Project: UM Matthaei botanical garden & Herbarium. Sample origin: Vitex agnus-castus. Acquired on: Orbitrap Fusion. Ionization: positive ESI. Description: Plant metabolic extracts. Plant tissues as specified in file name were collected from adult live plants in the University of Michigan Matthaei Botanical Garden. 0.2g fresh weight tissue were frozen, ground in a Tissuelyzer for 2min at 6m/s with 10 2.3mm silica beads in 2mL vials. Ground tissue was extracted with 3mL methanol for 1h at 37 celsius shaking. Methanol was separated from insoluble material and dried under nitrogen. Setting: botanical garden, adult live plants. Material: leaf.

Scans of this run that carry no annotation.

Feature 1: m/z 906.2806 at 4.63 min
+++ [above 25% of base peak]: 906.2791. ++ [5-25%]: 179.0700,306.0776,370.1251,548.1546,578.1330,692.1966,710.2092,746.2432,888.2759. + [below 5%]: 82.9170,289.7401.

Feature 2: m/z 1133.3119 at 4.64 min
+++ [above 25% of base peak]: 179.0703,329.0651,353.0652,395.0757. ++ [5-25%]: 147.0441,163.0388,177.0542,287.0554,299.0558,311.0545,330.0685,377.0640,383.0760,413.0862,431.0955,917.2309,935.2353,953.2495.

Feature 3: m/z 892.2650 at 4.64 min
+++ [above 25% of base peak]: 472.1389,516.1287,534.1395,660.1706,678.1811,696.1914,874.2549,892.2659. ++ [5-25%]: 218.0809,284.0919,356.1124,616.1790,642.1578. + [below 5%]: 161.0600,576.1504,614.1640,636.1695,856.2420.

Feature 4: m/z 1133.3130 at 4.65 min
+++ [above 25% of base peak]: 179.0702,311.0550,329.0653,353.0653,395.0761. ++ [5-25%]: 147.0440,163.0389,287.0547,299.0551,377.0659,383.0766,413.0871,431.0969,833.2045,935.2390,953.2479. + [below 5%]: 449.1086,917.2338.

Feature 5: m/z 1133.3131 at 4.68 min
+++ [above 25% of base peak]: 163.0389,179.0702,311.0547,329.0652,353.0653,395.0760,431.0969,953.2474. ++ [5-25%]: 147.0441,161.0598,287.0548,299.0549,377.0656,383.0761,413.0863,449.1079,833.2061,935.2398.

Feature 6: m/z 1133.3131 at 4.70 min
+++ [above 25% of base peak]: 311.0548,329.0653,353.0652,395.0762. ++ [5-25%]: 147.0440,163.0389,179.0702,287.0551,299.0540,377.0661,383.0739,413.0872,431.0974,449.1081,935.2405,953.2518. + [below 5%]: 177.0547,917.2292.

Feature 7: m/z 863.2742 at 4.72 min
+++ [above 25% of base peak]: 147.0439,177.0546,179.0702. ++ [5-25%]: 149.0599,161.0601,175.0392,197.0807,213.0910,235.0749,277.0856,305.0806,323.0859. + [below 5%]: 109.0653,133.0647,159.0441,195.0650,259.0748,321.0983.

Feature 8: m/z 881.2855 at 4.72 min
+++ [above 25% of base peak]: 177.0546,179.0702,213.0909. ++ [5-25%]: 147.0439,149.0598,151.0755,161.0595,175.0389,195.0643,197.0806,277.0862,305.0810,323.0909. + [below 5%]: 109.0649,133.0645,165.0545,176.1912,371.1245.

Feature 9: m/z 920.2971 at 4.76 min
+++ [above 25% of base peak]: 562.1708,688.2017,706.2125,724.2225,902.2829,920.2988. ++ [5-25%]: 384.1431,500.1698,544.1597,642.1981,884.2666. + [below 5%]: 364.9971,488.1365,592.1454,596.3928,598.2466,664.2014,707.5979.

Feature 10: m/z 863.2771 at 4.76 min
+++ [above 25% of base peak]: 147.0441,163.0390,177.0546,179.0702. ++ [5-25%]: 133.0650,149.0602,161.0595,197.0807,305.0794. + [below 5%]: 121.0646,151.0751,167.0703,175.0374,195.0653,277.0859,321.0969,323.0877,746.4947.

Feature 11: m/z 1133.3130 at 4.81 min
+++ [above 25% of base peak]: 329.0652,353.0652,395.0759. ++ [5-25%]: 147.0440,163.0389,179.0702,299.0548,311.0547,377.0650,383.0756,413.0865,431.0970,593.1288,935.2382,953.2505. + [below 5%]: 287.0552,339.0866,917.2272.

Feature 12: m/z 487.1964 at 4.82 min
+++ [above 25% of base peak]: 93.0703,107.0860,109.0287,121.1013,127.0390,147.0439,149.0962,163.0390,163.0754,175.0391,177.0547,279.1382,297.1481,307.1336,325.1446,343.1560,469.1859,487.2001.

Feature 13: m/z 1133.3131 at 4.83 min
+++ [above 25% of base peak]: 329.0652,353.0652,395.0759. ++ [5-25%]: 147.0440,163.0389,179.0703,299.0545,311.0548,377.0648,383.0761,413.0866,431.0971,593.1285,935.2382,953.2495. + [below 5%]: 287.0548,757.1752,917.2280.

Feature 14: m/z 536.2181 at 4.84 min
+++ [above 25% of base peak]: 288.0581,536.2200. ++ [5-25%]: 287.0548. + [below 5%]: 263.1148,356.1544,374.1645,384.1440,450.1094.

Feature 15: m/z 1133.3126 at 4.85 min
+++ [above 25% of base peak]: 329.0652,353.0655,395.0760. ++ [5-25%]: 177.0544,179.0701,299.0550,311.0549,377.0646,413.0864,431.0971,917.2239,935.2374. + [below 5%]: 163.0387,287.0558,593.1265,739.1649,757.1793,953.2435.

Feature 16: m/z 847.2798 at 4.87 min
+++ [above 25% of base peak]: 179.0701. ++ [5-25%]: 133.0648,147.0440,161.0596,177.0544. + [below 5%]: 109.0651,151.0753,165.0545,197.0807,323.1125,341.1228.

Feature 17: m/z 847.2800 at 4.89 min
+++ [above 25% of base peak]: 179.0702. ++ [5-25%]: 147.0440,161.0597,177.0549. + [below 5%]: 109.0650,133.0650,151.0754,197.0811,323.1105.

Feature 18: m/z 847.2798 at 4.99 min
+++ [above 25% of base peak]: 177.0545,179.0701. ++ [5-25%]: 133.0649,147.0439,161.0596. + [below 5%]: 109.0650,151.0752,163.0389,197.0805,323.1125,489.1547,667.2161.

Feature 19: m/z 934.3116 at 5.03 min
+++ [above 25% of base peak]: 514.1857,558.1761,576.1857,702.2178,720.2279,738.2385,916.3018,934.3095. ++ [5-25%]: 398.1598,658.2192,684.2045. + [below 5%]: 260.1280,277.1316,284.0912,656.2121,678.2181,746.2437,898.2936.

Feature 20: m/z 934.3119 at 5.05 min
+++ [above 25% of base peak]: 576.1861,702.2177,720.2288,738.2385,916.3019,934.3111. ++ [5-25%]: 260.1277,398.1595,514.1870,558.1760,618.1983,678.2162. + [below 5%]: 342.0874,654.1368,656.2111,674.2233,717.9561,898.2978.

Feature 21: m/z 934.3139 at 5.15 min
+++ [above 25% of base peak]: 576.1855,702.2166,720.2269,738.2387,754.2438,934.3107. ++ [5-25%]: 398.1595,514.1816,561.7261,618.1941,647.5380,660.1172,675.3540,678.2186,718.1815,736.1800,746.2688,772.2620.

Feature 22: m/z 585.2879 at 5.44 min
+++ [above 25% of base peak]: 585.2960. ++ [5-25%]: 327.0836,401.1563,511.1568. + [below 5%]: 112.9072,121.0285,121.0648,121.9966,147.0439,207.0624,281.1355,327.1205,345.0939,356.3773,409.0903,457.2030,526.8493,564.1563.

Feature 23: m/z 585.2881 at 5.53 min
+++ [above 25% of base peak]: 585.2941. ++ [5-25%]: 281.1356,327.0838,401.1574,511.1575. + [below 5%]: 81.0340,109.0508,121.0290,171.0420,207.0634,345.0963,390.9138,409.0923,423.2399,457.2068,471.2183,511.2244,541.2930.

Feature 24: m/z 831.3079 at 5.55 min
+++ [above 25% of base peak]: 147.0440,163.0389. ++ [5-25%]: 123.1167,319.0804,483.1260. + [below 5%]: 81.0703,93.0703,121.0279,172.9246,175.1991,219.8204,241.9458,472.7472,743.0493.

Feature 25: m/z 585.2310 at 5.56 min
+++ [above 25% of base peak]: 281.1352,327.0839,401.1561,511.1578,585.2229. ++ [5-25%]: 149.0588,207.0627,207.1010,383.1475,409.0928,457.2047,471.2216. + [below 5%]: 121.0286,147.0444,165.0905,202.9133,395.0739,423.2378.

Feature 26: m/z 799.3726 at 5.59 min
+++ [above 25% of base peak]: 755.3813,799.3738. ++ [5-25%]: 485.1997,527.2075,571.1969. + [below 5%]: 58.9842,101.9730,124.1224,127.1209,131.0491,157.8292,280.8202,395.7593,713.3809.

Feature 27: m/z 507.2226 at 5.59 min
+++ [above 25% of base peak]: 121.1012,123.1170,149.0960,177.0546,179.0701,289.0530,507.2189. ++ [5-25%]: 81.0704,93.0703,107.0858,127.0392,131.0492,149.0600,167.1065,175.0387,197.0807,463.2291,489.2102.

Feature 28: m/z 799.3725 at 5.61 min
+++ [above 25% of base peak]: 755.3834,799.3710. ++ [5-25%]: 88.8759,150.0361,167.1892,527.2109,746.2047. + [below 5%]: 77.0687,82.9124,338.0382,397.3483,765.9030.

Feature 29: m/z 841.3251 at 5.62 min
+++ [above 25% of base peak]: 537.2307,841.3264. ++ [5-25%]: 121.0286,147.0432,163.0390,235.9166,327.0892,521.5656,616.6058,799.1709.

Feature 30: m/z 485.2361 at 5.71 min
+++ [above 25% of base peak]: 485.2383. ++ [5-25%]: 237.1463,353.1569,371.1674,425.1762. + [below 5%]: 95.0860,116.8384,147.0440,163.0383,198.1516,271.0426,353.1207,371.2048,441.2131.

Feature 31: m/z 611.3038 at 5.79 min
+++ [above 25% of base peak]: 611.3110. ++ [5-25%]: 299.0535,353.0999,356.0691,427.1732,427.2291,537.1716,537.2380,549.2970,567.3087,593.2881. + [below 5%]: 64.0912,151.8498,222.0866,307.6830,491.2025,511.1959.

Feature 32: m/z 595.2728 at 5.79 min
+++ [above 25% of base peak]: 595.2712. ++ [5-25%]: 381.1883,399.1984,419.1111. + [below 5%]: 61.0523,121.0285,130.9458,163.0389,187.2165,219.0626,298.9601,329.2515,415.2068,424.3623,577.2596.

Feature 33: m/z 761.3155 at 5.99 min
+++ [above 25% of base peak]: 401.1576,687.2406,761.3124. ++ [5-25%]: 171.0414,205.1240,313.9617,327.0834,383.1465,549.2047,567.2711,670.6058,722.9025.

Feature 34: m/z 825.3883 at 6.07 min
+++ [above 25% of base peak]: 663.2066,825.3881. ++ [5-25%]: 589.1350. + [below 5%]: 121.0284,469.1116.

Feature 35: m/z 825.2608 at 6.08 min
+++ [above 25% of base peak]: 663.2068. ++ [5-25%]: 121.0284,469.1172,589.1320. + [below 5%]: 96.0898,213.8479,670.5840.

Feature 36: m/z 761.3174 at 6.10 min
+++ [above 25% of base peak]: 327.0833,369.1155,383.1468,401.1566,415.2083,761.3152. ++ [5-25%]: 623.2794,687.2350. + [below 5%]: 81.0705,121.0650,149.0594,161.0196,205.1214,245.7609,507.2621,513.6807.

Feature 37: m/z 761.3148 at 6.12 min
+++ [above 25% of base peak]: 327.0843,383.1468,401.1566,761.3137. ++ [5-25%]: 369.1166,687.2421. + [below 5%]: 88.1128,121.0648,149.0600,161.0199,172.0509,401.1043,415.2065,623.2797,747.2296.

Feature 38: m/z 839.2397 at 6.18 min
+++ [above 25% of base peak]: 589.1354,663.2062. ++ [5-25%]: 121.0286,431.1675,839.2372. + [below 5%]: 179.8181,261.2298,314.1754,357.0966,380.1170,609.0499,670.5989.

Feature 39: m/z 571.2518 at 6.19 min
+++ [above 25% of base peak]: 327.0836,401.1566,571.2475. ++ [5-25%]: 497.1770. + [below 5%]: 66.9693,90.8668,213.0474,257.8265,264.2444,329.3912,383.1436,526.1693.

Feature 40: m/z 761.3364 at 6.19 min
+++ [above 25% of base peak]: 369.1154,415.2087. ++ [5-25%]: 401.1552,761.3331. + [below 5%]: 260.2362,261.3187,296.1617,315.1325,496.7224,592.3128,670.6115,746.2477.

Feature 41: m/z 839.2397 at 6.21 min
+++ [above 25% of base peak]: 589.1339,663.2049. ++ [5-25%]: 82.0969,83.0046,121.0286,137.8715,159.2088,206.0778,255.1313,263.8326,418.7798,747.6780.

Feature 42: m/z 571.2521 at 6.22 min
+++ [above 25% of base peak]: 327.0837,401.1571,497.1757,571.2462. ++ [5-25%]: 189.1638,269.2267,287.2367. + [below 5%]: 61.9453,125.0087,159.1184,193.0839,209.2467,298.1144,383.1457.

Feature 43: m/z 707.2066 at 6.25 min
+++ [above 25% of base peak]: 355.1427,397.1529. ++ [5-25%]: 158.9964,441.1424. + [below 5%]: 173.0122,177.0063,201.0071,219.0172,373.1534,403.1634.

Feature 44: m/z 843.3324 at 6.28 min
+++ [above 25% of base peak]: 355.1429,373.1528,397.1532,415.1638,441.1433. ++ [5-25%]: 197.2222,438.1752,457.1731,493.5588,557.5914. + [below 5%]: 233.9909.

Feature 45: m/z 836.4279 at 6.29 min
+++ [above 25% of base peak]: 214.1801,328.2479,426.3210. ++ [5-25%]: 231.1599,376.2310,576.3022,588.3768. + [below 5%]: 82.8771,127.0388,182.0718,231.9705,310.2361,337.9460,452.0212,462.2327,616.5131,738.3584.

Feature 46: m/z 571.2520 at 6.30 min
+++ [above 25% of base peak]: 327.0836,401.1570,497.1779,571.2435. + [below 5%]: 82.9213,99.8830,189.7770,326.1314,362.8285,390.2647.

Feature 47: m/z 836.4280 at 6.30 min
+++ [above 25% of base peak]: 214.1800,328.2484. ++ [5-25%]: 376.2325,426.3208,588.3738. + [below 5%]: 113.8670,127.0390,132.0593,163.1820,209.0487,245.9064,310.2372,436.2836,490.2999,491.8653.

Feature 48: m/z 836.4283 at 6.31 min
+++ [above 25% of base peak]: 214.1800. ++ [5-25%]: 328.2476,376.2328,426.3213. + [below 5%]: 63.0106,73.9955,82.9214,82.9260,86.0085,218.1362,231.1580,264.2106,442.1171,462.2312,588.3729.

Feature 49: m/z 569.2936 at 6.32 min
+++ [above 25% of base peak]: 569.2992. ++ [5-25%]: 265.1402,327.0845,393.0601. + [below 5%]: 82.9090,121.0294,224.9487,313.3281,357.6617,401.1597,471.2244,495.1671,559.0729.

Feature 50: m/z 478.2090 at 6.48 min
+++ [above 25% of base peak]: 266.1035,404.1351,478.2081. ++ [5-25%]: 121.0284,131.0494,136.0618,240.0876,248.0929,284.1138. + [below 5%]: 238.1070,258.0959,269.0787,306.2791,322.1661,340.1733,358.1859,377.1249,386.4762.

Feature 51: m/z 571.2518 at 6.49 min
+++ [above 25% of base peak]: 327.0839,401.1585,497.1777,571.2462. ++ [5-25%]: 82.9192,95.0861,169.1218,267.1548,384.4280,498.3019,498.8044,518.2804,527.3127. + [below 5%]: 52.9889,60.0707,76.0822.

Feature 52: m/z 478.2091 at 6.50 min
+++ [above 25% of base peak]: 266.1033,404.1349,478.2085. ++ [5-25%]: 121.0286,131.0491,240.0881,248.0935,284.1154,306.2794. + [below 5%]: 72.8986,94.9894,136.0618,139.8387,146.8322,238.0650,322.1649,396.9590.

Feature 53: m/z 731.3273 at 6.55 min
+++ [above 25% of base peak]: 731.3325. ++ [5-25%]: 301.2788,353.0974,371.1657,401.1567,426.1117,427.1731,427.2319,601.5353,670.5923. + [below 5%]: 171.0639.

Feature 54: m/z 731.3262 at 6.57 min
+++ [above 25% of base peak]: 731.3301. ++ [5-25%]: 109.1164,139.1517,179.8643,232.9328,264.9340,264.9667,266.2573,327.0822,353.1004,401.1577,427.1752,427.2292,509.6649,521.8421,609.0786,657.2523.

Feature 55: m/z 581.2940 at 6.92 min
+++ [above 25% of base peak]: 401.2292,581.2910. ++ [5-25%]: 203.0517. + [below 5%]: 82.9253,90.8677,283.0184,521.2763,549.2961.

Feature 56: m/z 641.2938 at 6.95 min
+++ [above 25% of base peak]: 567.2188,641.2928. ++ [5-25%]: 327.0850,383.1453,401.1551. + [below 5%]: 61.0100,76.9467,82.9136,83.9199,91.9260,281.1344,291.3511,409.9215,427.8831,637.6362.

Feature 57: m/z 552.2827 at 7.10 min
+++ [above 25% of base peak]: 552.2816. ++ [5-25%]: 121.0285,136.0616,198.0780,212.0934,240.0877,248.0928,258.0984,266.1034,284.1128,358.1863,378.1198,404.1357,478.2095,496.2174. + [below 5%]: 242.1022,268.1173,322.1653.

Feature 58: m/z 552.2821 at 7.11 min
+++ [above 25% of base peak]: 240.0878,552.2816. ++ [5-25%]: 121.0285,136.0617,212.0934,248.0936,258.0983,266.1032,284.1140,358.1851,378.1195,404.1351,478.2059,496.2192. + [below 5%]: 198.0775,238.1097,250.1081,451.1970.

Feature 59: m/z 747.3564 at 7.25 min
+++ [above 25% of base peak]: 369.1151,401.2293,747.3555. ++ [5-25%]: 369.0690. + [below 5%]: 157.9720,160.8857,163.1268,177.1622,212.7836,222.9363,405.3297.

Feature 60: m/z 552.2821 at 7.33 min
+++ [above 25% of base peak]: 284.1143,404.1351,478.2086. ++ [5-25%]: 121.0286,240.0876,248.0933,266.1032,552.2809. + [below 5%]: 88.0761,131.0491,212.0930,258.0984,378.1181,496.2162.

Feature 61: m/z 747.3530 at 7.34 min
+++ [above 25% of base peak]: 369.1154,401.2295,747.3546. + [below 5%]: 355.1741.

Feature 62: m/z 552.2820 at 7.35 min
+++ [above 25% of base peak]: 284.1134,404.1354. ++ [5-25%]: 121.0286,164.8408,198.0758,240.0882,250.1088,266.1027,457.7782,474.3980,478.2086,496.2205,524.0038. + [below 5%]: 53.0197,180.1851.

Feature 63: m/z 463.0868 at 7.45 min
+++ [above 25% of base peak]: 287.0548,463.0868.

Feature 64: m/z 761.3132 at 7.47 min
+++ [above 25% of base peak]: 184.0733,327.0843,383.1454,401.1574,687.2412,761.3124. ++ [5-25%]: 185.0766,300.7808,306.0197,375.0987,420.7859,576.5099,623.2859,746.2217,749.6360.

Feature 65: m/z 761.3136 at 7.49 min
+++ [above 25% of base peak]: 184.0733,327.0844,383.1460,401.1577,687.2421,761.3092. ++ [5-25%]: 121.0647,185.0768,250.1262,576.5070,623.2835,626.8732,630.8428. + [below 5%]: 61.9171,255.2465,449.6984.

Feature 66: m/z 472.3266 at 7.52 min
+++ [above 25% of base peak]: 227.1794,255.1741. ++ [5-25%]: 273.1848,291.1960,299.2000,317.2106,472.3287. + [below 5%]: 232.1018.

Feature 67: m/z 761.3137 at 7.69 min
+++ [above 25% of base peak]: 184.0731,457.2186,761.3103. ++ [5-25%]: 185.0775,327.0836,623.2834. + [below 5%]: 86.0968,216.9626,383.1466,462.0739,481.7338,483.2727,510.2774,576.5067,701.9843.

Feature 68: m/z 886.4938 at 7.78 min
+++ [above 25% of base peak]: 121.0286,361.1646. ++ [5-25%]: 95.8749,149.0601,170.1022,205.1224,223.1330,261.7401,287.0910,343.1544,509.3262,635.4527,746.3492,753.6272. + [below 5%]: 82.9239,86.0781,97.8531.

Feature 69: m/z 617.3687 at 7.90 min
+++ [above 25% of base peak]: 121.0286,131.0492,313.2735,401.2296,617.3669. ++ [5-25%]: 121.0646,149.0596,349.1976,433.2957,599.2861. + [below 5%]: 57.0706,71.0863,81.0704,93.0705,95.0857,109.1015,241.1070,461.3256.

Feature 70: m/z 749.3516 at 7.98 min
+++ [above 25% of base peak]: 371.1675,401.2284,463.2653. ++ [5-25%]: 79.0957,82.0130,89.9970,95.0861,370.1504,516.9138,529.6193,549.0768,587.3533,638.6455,670.5627,746.2233.

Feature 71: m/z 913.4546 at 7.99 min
+++ [above 25% of base peak]: 535.2151,913.4540. ++ [5-25%]: 401.2288,517.2333. + [below 5%]: 333.3722,358.2148,481.2540,528.7157,553.3475,721.5800,901.4249.

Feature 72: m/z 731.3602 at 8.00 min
+++ [above 25% of base peak]: 353.1204,401.2294. ++ [5-25%]: 731.3549. + [below 5%]: 81.0700,177.0883,184.0730,193.1204,232.2827,337.2345.

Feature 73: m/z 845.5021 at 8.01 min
+++ [above 25% of base peak]: 449.2498. ++ [5-25%]: 60.0451,280.2636,371.2195,401.2295,419.2415,665.6269. + [below 5%]: 165.0526,262.2529,263.2585,431.2428,480.4227,583.1893,632.8039,647.6158,664.6238,845.5009.

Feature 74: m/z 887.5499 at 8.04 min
+++ [above 25% of base peak]: 419.2399,491.2976. ++ [5-25%]: 401.2296,417.2243.
